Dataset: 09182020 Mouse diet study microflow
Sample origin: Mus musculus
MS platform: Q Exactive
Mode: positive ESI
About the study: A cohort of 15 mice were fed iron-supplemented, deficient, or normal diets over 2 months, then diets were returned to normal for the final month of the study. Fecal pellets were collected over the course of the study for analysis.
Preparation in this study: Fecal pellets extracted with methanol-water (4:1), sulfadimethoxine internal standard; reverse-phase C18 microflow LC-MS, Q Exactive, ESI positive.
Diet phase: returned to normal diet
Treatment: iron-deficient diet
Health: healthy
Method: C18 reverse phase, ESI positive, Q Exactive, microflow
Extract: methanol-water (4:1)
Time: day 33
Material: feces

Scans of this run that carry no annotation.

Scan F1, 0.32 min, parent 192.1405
* 82.0144:38
* 84.0814:31
* 86.9933:33
* 89.0410:100
* 100.0249:124
* 105.0037:45
* 110.0090:160
* 128.0194:999
* 146.0297:96
* 146.0813:34
* 151.0353:53
* 174.1124:31
* 192.1401:902

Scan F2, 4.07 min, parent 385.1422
* 124.0758:117
* 180.1018:999
* 303.1700:332

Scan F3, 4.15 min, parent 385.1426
* 124.0758:126
* 180.1019:999
* 303.1701:311

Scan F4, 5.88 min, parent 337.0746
* 81.8690:28
* 137.0584:30
* 278.8486:28
* 337.0739:999

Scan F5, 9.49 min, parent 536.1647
* 91.0579:83
* 149.0449:207
* 167.0554:229
* 221.0842:39
* 223.0636:43
* 225.0428:44
* 239.0948:71
* 281.0509:173
* 283.0304:58
* 299.0616:999
* 344.9763:138
* 359.0283:82
* 415.0366:135
* 503.1076:52

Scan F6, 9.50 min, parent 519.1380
* 91.0579:154
* 149.0449:238
* 167.0555:282
* 221.0841:40
* 223.0646:34
* 225.0433:47
* 239.0947:86
* 281.0511:160
* 283.0308:95
* 299.0617:999
* 344.9765:195
* 359.0283:93
* 415.0365:97

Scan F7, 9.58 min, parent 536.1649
* 91.0579:90
* 149.0450:186
* 167.0555:243
* 221.0845:38
* 223.0635:44
* 225.0430:42
* 239.0949:77
* 281.0509:168
* 283.0302:59
* 299.0617:999
* 344.9765:144
* 359.0285:78
* 415.0367:124
* 503.1071:50

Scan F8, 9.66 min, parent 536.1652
* 91.0579:119
* 149.0449:183
* 167.0555:262
* 221.0846:39
* 223.0638:36
* 225.0426:41
* 239.0947:75
* 281.0510:159
* 283.0298:68
* 299.0617:999
* 344.9760:126
* 359.0295:87
* 415.0363:136
* 503.1077:53

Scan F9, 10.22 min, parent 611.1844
* 91.0579:666
* 92.0565:52
* 114.0737:54
* 149.0449:129
* 167.0556:196
* 168.0557:48
* 221.0845:186
* 222.0848:106
* 239.0950:410
* 240.0956:226
* 268.9786:114
* 269.9787:79
* 282.0511:55
* 285.0095:457
* 286.0101:323
* 299.0616:295
* 300.0625:299
* 303.0201:55
* 344.9775:48
* 345.9772:55
* 355.0698:652
* 356.0706:999
* 373.0809:61
* 374.0811:85
* 416.0340:64
* 418.9951:55
* 419.9962:127
* 611.1834:46

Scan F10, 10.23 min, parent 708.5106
* 327.0773:92
* 383.1419:188
* 439.2038:384
* 495.2659:999
* 551.2430:35
* 551.3286:567
* 607.3911:552
* 663.4545:568
